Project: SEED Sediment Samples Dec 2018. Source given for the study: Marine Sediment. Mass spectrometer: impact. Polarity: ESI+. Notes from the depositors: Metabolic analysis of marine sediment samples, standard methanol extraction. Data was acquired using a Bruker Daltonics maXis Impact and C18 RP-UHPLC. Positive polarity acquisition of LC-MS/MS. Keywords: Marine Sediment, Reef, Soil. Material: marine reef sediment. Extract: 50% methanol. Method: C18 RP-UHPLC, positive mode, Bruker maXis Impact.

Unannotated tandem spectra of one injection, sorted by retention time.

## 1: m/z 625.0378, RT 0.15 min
393.9709 (23)
415.9725 (15)
455.9876 (24)
475.9953 (25)
477.9891 (46)
540.0067 (123)
541.0103 (15)
558.0161 (38)
622.0289 (1000)
623.0318 (172)

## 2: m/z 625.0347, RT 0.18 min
393.9712 (27)
413.9769 (18)
455.9887 (24)
475.9940 (27)
477.9894 (45)
540.0054 (121)
541.0078 (15)
558.0167 (38)
622.0287 (1000)
623.0315 (190)

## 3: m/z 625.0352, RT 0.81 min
393.9701 (22)
413.9774 (15)
455.9875 (21)
475.9932 (22)
477.9903 (42)
540.0063 (108)
541.0088 (15)
558.0166 (36)
622.0288 (1000)
623.0316 (172)

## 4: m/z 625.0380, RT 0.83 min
393.9717 (25)
415.9722 (19)
455.9880 (24)
475.9937 (26)
477.9893 (43)
540.0054 (115)
541.0082 (19)
558.0163 (39)
622.0289 (1000)
623.0319 (174)

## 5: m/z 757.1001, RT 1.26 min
136.0730 (179)
140.0672 (120)
644.0114 (1000)
645.0125 (178)
646.0148 (30)

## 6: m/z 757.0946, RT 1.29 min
136.0724 (146)
140.0709 (31)
644.0125 (1000)
645.0164 (229)

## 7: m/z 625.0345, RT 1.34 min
393.9718 (21)
413.9767 (15)
455.9868 (18)
475.9938 (26)
477.9895 (43)
540.0065 (105)
541.0069 (15)
558.0168 (33)
622.0289 (1000)
623.0322 (183)

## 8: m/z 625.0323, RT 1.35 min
393.9724 (27)
413.9767 (15)
455.9875 (24)
475.9944 (25)
477.9886 (42)
540.0060 (117)
541.0081 (17)
558.0164 (36)
622.0288 (1000)
623.0318 (188)

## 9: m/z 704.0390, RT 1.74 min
602.0176 (145)
644.0134 (1000)
645.0267 (128)
685.9864 (52)

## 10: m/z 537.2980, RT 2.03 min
249.1568 (118)
265.1233 (159)
283.1317 (94)
301.1439 (231)
302.1454 (55)
311.1280 (1000)
312.1333 (173)
329.1380 (588)
330.1436 (128)
491.2939 (206)

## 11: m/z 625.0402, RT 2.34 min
393.9717 (28)
413.9772 (18)
455.9881 (27)
475.9941 (30)
477.9892 (49)
540.0068 (125)
541.0076 (18)
558.0164 (42)
622.0290 (1000)
623.0317 (178)

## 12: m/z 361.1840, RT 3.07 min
361.1831 (1000)

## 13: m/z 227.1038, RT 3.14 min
100.9914 (373)
139.0515 (365)
145.0173 (1000)
161.0654 (444)
163.0284 (711)
181.0401 (175)
183.0770 (327)
189.0426 (756)
205.0914 (258)
207.0540 (643)

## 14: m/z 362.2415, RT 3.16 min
362.2414 (1000)

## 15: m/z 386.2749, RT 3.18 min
100.1132 (250)
133.0865 (106)
196.1701 (234)
213.1954 (713)
214.2007 (97)
226.1908 (82)
322.2477 (636)
323.2539 (144)
340.2585 (1000)
341.2626 (277)

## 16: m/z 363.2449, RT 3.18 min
362.2417 (393)
363.1989 (1000)
363.2427 (83)

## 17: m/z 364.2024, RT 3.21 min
362.2419 (1000)
364.2068 (119)

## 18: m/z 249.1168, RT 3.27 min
100.9913 (299)
145.0173 (942)
161.0632 (234)
163.0278 (520)
189.0430 (1000)
205.0901 (203)
207.0538 (538)
227.1032 (461)
233.0689 (686)
249.1161 (289)

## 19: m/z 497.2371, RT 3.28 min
437.2369 (186)
438.2408 (50)
495.2429 (1000)
497.2338 (114)

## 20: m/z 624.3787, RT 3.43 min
393.9702 (25)
413.9763 (20)
415.9731 (16)
455.9874 (23)
475.9944 (26)
477.9884 (48)
540.0067 (126)
541.0107 (16)
558.0164 (40)
622.0286 (1000)

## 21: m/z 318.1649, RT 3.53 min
89.0601 (791)
145.0182 (499)
163.0285 (543)
189.0430 (896)
207.0543 (730)
233.0692 (1000)
234.0725 (347)
251.0807 (611)
277.0958 (615)
315.6585 (844)

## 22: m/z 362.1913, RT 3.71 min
73.0306 (246)
89.0594 (740)
133.0858 (523)
163.0744 (299)
177.1118 (469)
233.0686 (280)
362.1934 (1000)

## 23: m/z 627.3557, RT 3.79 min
133.0892 (6)
271.9414 (6)
395.9670 (6)
477.9946 (12)
542.0090 (9)
560.0118 (7)
623.0281 (7)
624.0336 (112)
625.0351 (26)
627.3559 (1000)

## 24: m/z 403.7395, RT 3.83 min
73.0304 (85)
89.0600 (666)
90.0620 (83)
133.0854 (1000)
134.0891 (87)
161.0650 (91)
177.1132 (273)
221.1343 (80)
233.0719 (105)
277.0946 (135)

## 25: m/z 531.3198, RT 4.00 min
89.0592 (165)
124.0816 (52)
133.0854 (157)
145.0901 (71)
494.1763 (56)
494.2704 (1000)
494.7735 (675)
495.2760 (313)
495.7747 (54)

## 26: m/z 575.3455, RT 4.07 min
87.0461 (113)
89.0605 (622)
101.0612 (99)
113.0609 (55)
133.0857 (1000)
145.0855 (159)
177.1127 (251)
239.1476 (46)
538.2984 (152)
538.7955 (74)

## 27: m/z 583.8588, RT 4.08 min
87.0451 (153)
89.0599 (797)
133.0867 (1000)
177.1109 (344)
393.2090 (159)
437.2386 (287)
481.2622 (147)
525.2921 (172)
537.2850 (148)
569.3170 (148)

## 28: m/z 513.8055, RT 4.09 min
73.0301 (86)
80.0546 (144)
87.0449 (153)
89.0597 (684)
102.0675 (395)
124.0806 (263)
133.0854 (1000)
146.0948 (116)
177.1113 (320)
481.3983 (104)

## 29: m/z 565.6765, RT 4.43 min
89.0607 (137)
133.0854 (157)
145.0853 (28)
166.0887 (23)
177.1112 (60)
349.1845 (22)
437.2322 (31)
449.2314 (17)
525.2911 (26)
563.3027 (1000)

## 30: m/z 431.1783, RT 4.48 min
89.0600 (10)
124.9375 (146)
145.1220 (8)
185.1144 (45)
186.1184 (7)
287.0634 (124)
288.0670 (14)
431.1779 (1000)

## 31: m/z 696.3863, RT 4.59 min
89.0603 (26)
90.0640 (21)
177.1082 (28)
215.1272 (22)
226.9556 (33)
265.1659 (30)
430.9066 (25)
693.3514 (31)
693.3979 (36)
696.3853 (1000)

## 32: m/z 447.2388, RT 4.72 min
89.0593 (95)
133.0890 (98)
197.1170 (138)
199.0940 (94)
215.1276 (1000)
216.1302 (166)
305.1588 (103)
349.1904 (96)
445.2715 (100)
447.2383 (729)

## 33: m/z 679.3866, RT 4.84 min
133.0854 (56)
199.1332 (76)
200.1378 (76)
215.1278 (182)
216.1315 (26)
259.1524 (31)
533.1640 (33)
545.1604 (66)
676.3963 (26)
679.3868 (1000)

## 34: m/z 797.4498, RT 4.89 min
133.0884 (36)
229.1432 (74)
230.1488 (59)
795.4239 (45)
795.4969 (36)
797.4515 (1000)

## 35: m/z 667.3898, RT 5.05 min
89.0583 (79)
90.9770 (87)
133.0845 (190)
199.1324 (466)
215.1278 (114)
540.0056 (130)
622.0284 (1000)
623.0357 (192)
649.3843 (75)
667.3858 (557)

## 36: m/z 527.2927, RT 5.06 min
133.0855 (95)
199.1328 (912)
200.1345 (127)
277.1388 (55)
439.0744 (57)
525.2828 (72)
527.2938 (1000)

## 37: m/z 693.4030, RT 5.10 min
133.0873 (18)
199.1290 (25)
213.1481 (135)
214.1516 (30)
226.9528 (20)
691.3912 (33)
693.4012 (1000)

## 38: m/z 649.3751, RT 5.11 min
133.0851 (86)
199.1340 (61)
213.1482 (578)
229.1425 (120)
613.3445 (78)
647.3699 (66)
649.3768 (1000)

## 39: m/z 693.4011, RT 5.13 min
81.0698 (24)
89.0613 (44)
133.0870 (31)
199.1329 (53)
213.1485 (130)
214.1525 (32)
691.3917 (39)
693.4025 (1000)

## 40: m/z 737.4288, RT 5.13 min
133.0860 (19)
151.1102 (21)
177.1120 (27)
199.1322 (34)
213.1476 (158)
214.1513 (38)
328.8947 (18)
351.2010 (23)
735.4028 (32)
737.4302 (1000)

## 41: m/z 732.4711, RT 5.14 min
89.0598 (32)
133.0852 (112)
177.1150 (22)
199.1324 (27)
213.1482 (1000)
214.1523 (145)
229.1436 (29)
257.1767 (35)
732.4818 (44)

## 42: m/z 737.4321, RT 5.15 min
133.0867 (45)
213.1473 (199)
214.1529 (46)
351.1997 (23)
413.1747 (52)
431.1846 (34)
695.3813 (36)
717.0726 (26)
735.4170 (33)
737.4285 (1000)

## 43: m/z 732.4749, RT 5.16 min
89.0591 (85)
133.0843 (64)
133.1004 (60)
177.1110 (39)
199.1337 (49)
213.1485 (1000)
214.1517 (145)
229.1438 (62)
351.2059 (97)
732.4708 (73)

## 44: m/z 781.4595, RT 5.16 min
161.0998 (20)
213.1485 (198)
214.1482 (25)
779.4376 (29)
781.4562 (1000)

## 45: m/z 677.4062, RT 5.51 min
205.1004 (99)
244.1553 (39)
321.2429 (38)
453.2297 (36)
677.4099 (1000)

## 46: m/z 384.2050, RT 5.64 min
81.0709 (83)
95.0856 (126)
133.0291 (98)
137.1320 (211)
148.0392 (319)
149.0233 (1000)
150.0266 (123)
166.0497 (380)
225.1077 (91)
284.1636 (207)

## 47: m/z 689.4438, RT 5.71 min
81.0687 (14)
133.0849 (26)
177.1130 (18)
323.2577 (190)
324.2644 (42)
686.4139 (49)
687.4285 (37)
689.4447 (1000)

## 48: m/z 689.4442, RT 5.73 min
89.0608 (20)
288.9201 (19)
323.2607 (123)
324.2622 (31)
325.2683 (24)
377.1853 (18)
685.8987 (14)
686.4092 (27)
687.4265 (70)
689.4442 (1000)

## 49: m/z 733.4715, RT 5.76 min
133.0879 (22)
144.0768 (25)
177.1094 (34)
323.2585 (261)
324.2617 (56)
701.4371 (26)
730.4459 (82)
731.4543 (126)
733.4726 (1000)

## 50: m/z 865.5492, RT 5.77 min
133.0846 (16)
319.2235 (9)
323.2578 (99)
324.2602 (58)
325.2638 (14)
833.3476 (11)
861.5266 (14)
862.5262 (28)
863.5320 (42)
865.5500 (1000)

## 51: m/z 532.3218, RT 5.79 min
93.0707 (58)
95.0853 (27)
199.1342 (30)
279.2325 (103)
323.2591 (214)
324.2602 (53)
529.8171 (24)
530.3022 (51)
530.8011 (30)
532.3220 (1000)

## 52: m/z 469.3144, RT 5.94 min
171.0621 (54)
173.0768 (27)
215.0884 (121)
217.1029 (42)
259.1161 (580)
260.1189 (82)
261.1300 (36)
321.2394 (10)
467.2997 (115)
469.3137 (1000)

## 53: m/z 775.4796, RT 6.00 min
133.0854 (70)
185.1528 (60)
321.2401 (35)
323.2544 (171)
324.2543 (27)
415.2387 (26)
459.2245 (25)
772.4460 (54)
773.4614 (58)
775.4816 (1000)

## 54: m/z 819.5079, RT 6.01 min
133.0851 (33)
321.2400 (44)
323.2592 (105)
339.2533 (28)
340.2570 (27)
767.3928 (21)
816.4856 (22)
817.4099 (26)
817.4905 (67)
819.5083 (1000)

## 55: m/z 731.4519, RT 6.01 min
133.0860 (25)
199.1309 (33)
321.2425 (32)
323.2605 (126)
324.2578 (34)
415.2392 (29)
728.4157 (37)
729.4347 (54)
729.9210 (27)
731.4550 (1000)

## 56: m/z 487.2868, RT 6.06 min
80.9465 (90)
133.0872 (147)
170.1286 (70)
277.2154 (367)
278.2177 (80)
295.2235 (201)
321.2418 (79)
339.2538 (267)
485.2895 (100)
487.2876 (1000)

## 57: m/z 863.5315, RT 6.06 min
89.0597 (25)
133.0869 (28)
177.1128 (53)
321.2399 (33)
323.2580 (393)
324.2605 (107)
860.5797 (36)
861.5048 (57)
861.5975 (25)
863.5330 (1000)

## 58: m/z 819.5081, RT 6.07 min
133.0857 (64)
216.9228 (44)
226.9479 (53)
305.2425 (77)
323.2591 (474)
324.2585 (146)
339.2524 (48)
817.4231 (57)
817.4822 (131)
819.5071 (1000)

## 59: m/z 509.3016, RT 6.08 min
109.1025 (68)
113.0945 (75)
133.0856 (71)
151.1119 (116)
165.1250 (178)
277.2151 (163)
295.2245 (183)
323.2582 (238)
342.2604 (95)
509.2982 (1000)

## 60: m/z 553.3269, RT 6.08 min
89.0587 (59)
277.2167 (124)
295.2284 (144)
321.2427 (61)
323.2563 (185)
324.2608 (72)
339.2501 (70)
550.3174 (67)
551.3153 (63)
553.3283 (1000)

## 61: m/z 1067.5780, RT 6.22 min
302.1763 (85)
448.2201 (57)
466.2242 (50)
602.3603 (196)
603.3536 (49)
748.4122 (70)
766.4153 (67)
767.4179 (35)
902.5562 (48)
1067.5844 (1000)

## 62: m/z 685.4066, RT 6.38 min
89.0586 (64)
133.0851 (135)
177.1104 (110)
307.2627 (363)
308.2638 (86)
357.1477 (97)
641.3769 (67)
683.3969 (100)
683.7216 (69)
685.4045 (1000)

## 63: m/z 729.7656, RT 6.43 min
81.0706 (127)
89.0592 (146)
133.0875 (156)
177.1121 (80)
307.2647 (456)
308.2616 (105)
685.4031 (95)
685.7392 (133)
727.4180 (117)
729.7660 (1000)

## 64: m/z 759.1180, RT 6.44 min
89.0601 (162)
133.0841 (160)
307.2626 (455)
701.4030 (107)
702.4106 (76)
715.0913 (121)
715.4221 (119)
756.7762 (84)
757.4634 (123)
759.1155 (1000)

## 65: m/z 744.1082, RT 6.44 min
89.0592 (68)
133.0875 (150)
177.1137 (84)
284.1637 (82)
307.2641 (485)
308.2675 (101)
448.2227 (112)
525.2927 (79)
742.4287 (93)
744.1032 (1000)

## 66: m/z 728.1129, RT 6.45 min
133.0852 (387)
177.1127 (204)
262.9228 (182)
307.2665 (1000)
308.2628 (301)
437.2366 (180)
481.2568 (184)
685.7354 (247)
693.4239 (193)
726.4135 (228)

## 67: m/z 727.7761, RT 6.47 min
89.0597 (294)
133.0868 (268)
177.1151 (214)
307.2630 (1000)
337.2350 (201)
525.2898 (223)
657.3649 (235)
693.4233 (874)
693.9265 (457)
694.9181 (192)

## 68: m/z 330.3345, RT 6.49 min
88.0741 (50)
312.3260 (144)
313.3215 (38)
330.3342 (1000)

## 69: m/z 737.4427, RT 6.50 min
89.0588 (30)
133.0848 (41)
177.1110 (28)
307.2603 (194)
308.2650 (42)
734.0966 (24)
734.4277 (34)
734.7626 (21)
735.4370 (17)
737.4421 (1000)

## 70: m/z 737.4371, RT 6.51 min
89.0584 (38)
133.0837 (58)
177.1089 (26)
307.2578 (238)
308.2627 (52)
525.2740 (18)
734.4251 (49)
734.7592 (27)
735.4216 (16)
737.4343 (1000)

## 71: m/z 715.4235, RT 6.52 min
89.0584 (35)
133.0837 (56)
177.1096 (30)
307.2578 (233)
308.2606 (58)
690.0609 (22)
690.3956 (16)
712.4131 (23)
712.9172 (20)
715.4212 (1000)

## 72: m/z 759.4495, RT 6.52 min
89.0584 (36)
133.0836 (59)
177.1086 (26)
307.2579 (235)
308.2618 (53)
481.2541 (12)
693.4108 (14)
756.4395 (18)
756.9385 (14)
759.4478 (1000)

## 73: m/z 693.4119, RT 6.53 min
133.0835 (60)
177.1098 (27)
307.2579 (247)
308.2615 (62)
690.0606 (83)
690.3974 (162)
690.7319 (85)
691.0661 (49)
691.4022 (26)
693.4094 (1000)

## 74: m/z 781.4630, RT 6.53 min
89.0581 (32)
133.0835 (57)
177.1093 (28)
307.2579 (241)
308.2608 (55)
715.4192 (17)
778.4489 (24)
778.9534 (18)
779.4540 (13)
781.4598 (1000)

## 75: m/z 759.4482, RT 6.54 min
89.0582 (40)
95.0841 (11)
133.0835 (49)
177.1085 (26)
307.2576 (251)
308.2600 (61)
693.4076 (16)
756.4363 (20)
756.9399 (21)
759.4459 (1000)

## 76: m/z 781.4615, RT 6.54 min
89.0585 (30)
133.0829 (68)
177.1083 (24)
307.2572 (252)
308.2601 (65)
309.2638 (14)
715.4220 (18)
778.4527 (32)
778.9538 (22)
781.4589 (1000)

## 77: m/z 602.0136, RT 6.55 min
89.0590 (93)
95.0835 (45)
133.0831 (120)
307.2576 (283)
308.2601 (59)
481.2517 (54)
525.2803 (44)
569.3033 (50)
600.3423 (90)
602.0104 (1000)

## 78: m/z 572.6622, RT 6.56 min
89.0589 (80)
133.0828 (97)
177.1092 (58)
284.1893 (49)
307.2566 (265)
308.2605 (79)
481.2564 (54)
525.2753 (65)
569.3051 (49)
572.6603 (1000)

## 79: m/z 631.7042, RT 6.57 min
89.0595 (65)
133.0846 (90)
284.1949 (39)
307.2598 (210)
308.2622 (55)
525.2838 (41)
587.3406 (40)
628.3766 (44)
629.6926 (44)
631.7019 (1000)

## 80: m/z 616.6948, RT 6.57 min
89.0591 (81)
133.0847 (86)
307.2594 (257)
308.2633 (62)
393.9672 (54)
477.9869 (71)
525.2847 (49)
540.0021 (151)
558.0081 (54)
616.6910 (1000)

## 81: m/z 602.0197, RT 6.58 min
89.0598 (84)
133.0854 (95)
284.1928 (38)
306.2066 (35)
307.2601 (250)
308.2632 (66)
437.2317 (35)
557.9873 (45)
600.3442 (47)
602.0172 (1000)

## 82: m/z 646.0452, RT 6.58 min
89.0597 (55)
133.0839 (115)
306.2076 (52)
307.2605 (278)
308.2642 (75)
437.2322 (38)
602.0175 (71)
602.3539 (54)
644.3707 (41)
646.0436 (1000)

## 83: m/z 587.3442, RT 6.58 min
89.0590 (130)
95.0856 (43)
133.0846 (108)
284.1938 (67)
306.2087 (69)
307.2599 (315)
308.2630 (62)
393.2083 (51)
437.2273 (54)
587.3422 (1000)

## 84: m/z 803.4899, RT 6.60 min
133.0859 (39)
177.1114 (23)
213.1839 (25)
307.2632 (283)
308.2661 (34)
737.4563 (34)
737.9528 (23)
800.4805 (24)
801.4717 (22)
803.4890 (1000)

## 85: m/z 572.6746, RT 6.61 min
95.0859 (91)
128.9509 (131)
133.0878 (131)
307.2670 (167)
371.1607 (212)
372.1673 (118)
437.2388 (104)
481.2679 (88)
569.3279 (158)
572.6682 (1000)

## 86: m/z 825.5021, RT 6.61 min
89.0590 (17)
133.0860 (59)
226.9533 (21)
307.2643 (144)
308.2682 (21)
759.4597 (31)
759.9642 (21)
822.4962 (19)
823.4897 (52)
825.5069 (1000)

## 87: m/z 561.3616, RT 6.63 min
227.2006 (31)
371.1610 (13)
375.1982 (10)
558.3313 (12)
559.3279 (29)
561.3604 (1000)

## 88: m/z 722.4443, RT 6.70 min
133.0854 (37)
144.0773 (21)
166.0893 (12)
177.1129 (16)
227.2010 (10)
307.2630 (142)
308.2657 (34)
393.2148 (12)
657.3939 (10)
722.4421 (1000)

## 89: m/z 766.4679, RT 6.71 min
133.0874 (46)
177.1090 (25)
221.1371 (30)
226.9515 (29)
307.2623 (132)
700.4299 (160)
700.9353 (125)
701.4323 (95)
708.9140 (24)
766.4696 (1000)

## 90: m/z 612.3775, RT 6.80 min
133.0852 (22)
177.1134 (11)
306.2135 (11)
307.2629 (122)
308.2665 (54)
309.2715 (16)
546.3427 (20)
546.8403 (17)
609.3748 (12)
612.3769 (1000)

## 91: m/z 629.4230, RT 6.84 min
133.0871 (7)
177.1126 (6)
227.2010 (113)
228.2028 (15)
307.2648 (7)
626.3837 (6)
629.4230 (1000)

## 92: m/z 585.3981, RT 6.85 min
89.0604 (11)
133.0857 (19)
144.0765 (10)
177.1105 (7)
227.2010 (284)
228.2043 (60)
289.1638 (6)
333.1898 (6)
582.3409 (8)
585.3951 (1000)

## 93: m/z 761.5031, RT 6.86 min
140.0666 (10)
226.9483 (13)
227.1985 (8)
307.2660 (11)
308.2646 (7)
629.3964 (7)
695.4189 (9)
758.4880 (8)
759.5063 (7)
761.5017 (1000)

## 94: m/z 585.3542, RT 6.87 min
89.0601 (10)
133.0857 (18)
144.0774 (7)
177.1119 (7)
227.2006 (255)
228.2034 (40)
333.1872 (8)
519.3160 (8)
582.3438 (6)
585.3536 (1000)

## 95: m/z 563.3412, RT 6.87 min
89.0605 (12)
133.0862 (12)
177.1131 (6)
227.2005 (254)
228.2038 (45)
307.2648 (9)
333.1854 (8)
497.2998 (5)
563.3399 (1000)

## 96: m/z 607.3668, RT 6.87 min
89.0607 (13)
133.0857 (19)
227.2009 (259)
228.2038 (40)
307.2646 (26)
519.3127 (12)
541.3248 (97)
541.8308 (55)
542.3328 (13)
607.3670 (1000)

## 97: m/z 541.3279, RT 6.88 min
89.0602 (10)
133.0859 (14)
177.1117 (7)
227.2005 (276)
228.2038 (47)
333.1893 (8)
377.2139 (6)
475.2876 (5)
538.3185 (6)
541.3270 (1000)

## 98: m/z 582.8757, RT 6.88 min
89.0606 (43)
133.0855 (40)
144.0775 (31)
227.2003 (1000)
228.2037 (143)
475.2862 (32)
497.3003 (68)
519.3134 (149)
519.8106 (78)
527.2936 (33)

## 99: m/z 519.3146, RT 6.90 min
89.0601 (16)
133.0855 (33)
227.2003 (468)
228.2049 (72)
333.1891 (10)
377.2129 (8)
409.2475 (9)
453.2728 (31)
453.7769 (9)
519.3140 (1000)

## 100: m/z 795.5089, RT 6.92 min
227.2009 (18)
228.2039 (12)
795.5094 (1000)

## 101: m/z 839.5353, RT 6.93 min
227.2014 (26)
228.2048 (15)
707.4543 (5)
839.5353 (1000)

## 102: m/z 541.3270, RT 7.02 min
89.0594 (40)
133.0852 (46)
227.2003 (256)
228.2038 (72)
437.2422 (37)
443.2983 (42)
481.2621 (30)
525.2862 (62)
539.3647 (52)
541.3276 (1000)

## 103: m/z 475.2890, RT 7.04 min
89.0606 (51)
227.1990 (182)
228.2044 (65)
349.1839 (118)
393.2135 (118)
437.2335 (154)
443.2903 (42)
463.2467 (44)
473.3105 (126)
475.2880 (1000)

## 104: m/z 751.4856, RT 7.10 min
89.0602 (13)
200.1374 (13)
216.9376 (18)
227.2045 (21)
307.2622 (67)
308.2648 (23)
323.2463 (16)
748.4440 (23)
749.4680 (26)
751.4829 (1000)

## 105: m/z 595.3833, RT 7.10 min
133.0874 (56)
200.9472 (40)
216.9215 (56)
227.1993 (377)
228.2083 (79)
262.9201 (56)
307.2633 (57)
592.3825 (36)
593.3875 (34)
595.3805 (1000)

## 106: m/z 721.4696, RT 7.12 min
145.0844 (10)
158.9654 (9)
226.9536 (8)
307.2634 (43)
308.2714 (15)
687.8936 (8)
719.3699 (9)
719.4316 (15)
719.7559 (9)
721.4711 (1000)

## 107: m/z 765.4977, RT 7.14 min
133.0880 (32)
145.0853 (56)
177.1120 (39)
189.1175 (37)
226.9517 (37)
307.2638 (362)
308.2642 (58)
325.2692 (39)
763.4578 (174)
765.4990 (1000)

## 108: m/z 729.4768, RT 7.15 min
133.0837 (21)
200.9502 (12)
226.9529 (11)
227.2008 (48)
663.4301 (20)
683.3818 (10)
726.4091 (11)
727.0980 (13)
727.4478 (35)
729.4756 (1000)

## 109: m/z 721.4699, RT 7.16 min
133.0844 (43)
145.0902 (43)
189.1113 (26)
200.9538 (33)
307.2619 (237)
717.9351 (29)
719.3759 (32)
719.4288 (146)
719.4879 (63)
721.4708 (1000)

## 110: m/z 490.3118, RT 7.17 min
89.0611 (25)
105.0351 (26)
133.0847 (37)
161.1323 (21)
265.0805 (41)
289.1615 (38)
487.3214 (191)
488.2831 (24)
488.3278 (126)
490.3111 (1000)

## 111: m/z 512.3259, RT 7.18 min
89.0609 (55)
128.9518 (64)
147.1163 (51)
159.1182 (102)
161.1323 (66)
227.1998 (90)
287.0638 (81)
304.2365 (60)
509.3081 (69)
512.3239 (1000)

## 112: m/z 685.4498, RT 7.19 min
90.9775 (23)
95.0860 (21)
133.0874 (32)
177.1169 (30)
226.9511 (36)
227.2001 (55)
307.2617 (25)
683.0706 (24)
683.4087 (64)
685.4493 (1000)

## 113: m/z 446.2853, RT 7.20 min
89.0613 (39)
128.9522 (29)
144.0738 (31)
177.1121 (33)
227.1964 (28)
443.2971 (175)
443.3316 (86)
444.2523 (27)
444.3030 (130)
446.2827 (1000)

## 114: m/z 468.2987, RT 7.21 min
159.1232 (93)
227.2010 (206)
468.2985 (1000)

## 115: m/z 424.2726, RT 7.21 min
89.0591 (75)
177.1115 (89)
324.3269 (262)
421.2614 (78)
424.2702 (1000)

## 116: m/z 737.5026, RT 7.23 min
89.0608 (5)
303.2335 (8)
737.5027 (1000)

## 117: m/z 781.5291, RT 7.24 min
133.0852 (17)
226.9491 (15)
303.2325 (99)
304.2330 (21)
307.2658 (17)
738.0966 (17)
738.4359 (14)
738.7687 (15)
779.4640 (15)
781.5294 (1000)

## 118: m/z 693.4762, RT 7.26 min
90.9773 (6)
133.0895 (14)
216.9265 (8)
226.9527 (10)
303.2332 (30)
304.2408 (9)
307.2656 (17)
668.7302 (6)
690.4087 (7)
693.4758 (1000)
